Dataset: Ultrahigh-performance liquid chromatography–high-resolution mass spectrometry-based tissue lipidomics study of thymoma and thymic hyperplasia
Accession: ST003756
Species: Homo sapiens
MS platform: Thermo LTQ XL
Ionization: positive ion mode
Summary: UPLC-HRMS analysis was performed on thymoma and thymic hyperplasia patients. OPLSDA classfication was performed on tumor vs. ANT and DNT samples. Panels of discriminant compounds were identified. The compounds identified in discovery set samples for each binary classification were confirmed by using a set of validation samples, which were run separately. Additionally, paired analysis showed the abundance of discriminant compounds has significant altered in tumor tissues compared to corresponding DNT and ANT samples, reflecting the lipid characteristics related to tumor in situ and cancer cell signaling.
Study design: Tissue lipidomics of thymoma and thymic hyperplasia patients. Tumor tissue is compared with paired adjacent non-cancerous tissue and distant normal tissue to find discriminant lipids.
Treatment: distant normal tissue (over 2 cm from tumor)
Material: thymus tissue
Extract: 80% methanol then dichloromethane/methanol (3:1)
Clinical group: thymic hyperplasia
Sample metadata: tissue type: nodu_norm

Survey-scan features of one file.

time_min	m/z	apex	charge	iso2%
15.00	384.369	8.5e3	-	-
15.00	911.728	5.2e3	-	-
15.00	610.624	4.1e3	-	-
15.00	698.630	3.2e3	-	-
15.00	117.146	3.1e3	-	-
15.02	582.592	3.4e3	-	-
15.02	920.755	3.0e3	-	-
15.02	620.597	2.9e3	-	-
15.04	786.659	1.2e4	-	-
15.04	624.628	8.4e3	-	-
15.04	565.565	7.1e3	-	-
15.04	117.102	4.8e3	-	-
15.04	793.673	3.1e3	-	-
15.04	129.102	2.7e3	-	-
15.05	121.120	6.3e3	-	-
15.05	738.664	6.0e3	-	-
15.05	537.534	5.0e3	-	-
15.05	618.364	3.3e3	-	-
15.05	193.974	3.1e3	-	-
15.07	832.702	8.0e3	-	-
15.07	178.037	5.7e3	-	-
15.07	426.322	3.5e3	-	-
15.09	818.718	1.3e4	1	-
15.09	794.686	1.0e4	-	-
15.09	158.118	3.2e3	-	-
15.09	906.731	3.1e3	-	-
15.09	865.687	3.0e3	-	-
15.10	804.670	8.6e3	1	-
15.10	892.781	4.1e3	-	-
15.10	1070.326	3.4e3	-	-
15.12	189.102	4.4e4	-	-
15.12	886.748	2.9e4	1	-
15.12	940.795	1.8e4	-	-
15.12	598.576	9.5e3	1	-
15.12	384.365	8.9e3	-	-
15.12	338.328	8.2e3	-	-
15.12	918.800	6.1e3	-	-
15.12	668.655	5.3e3	-	-
15.12	892.706	3.8e3	-	-
15.12	168.123	3.6e3	-	-
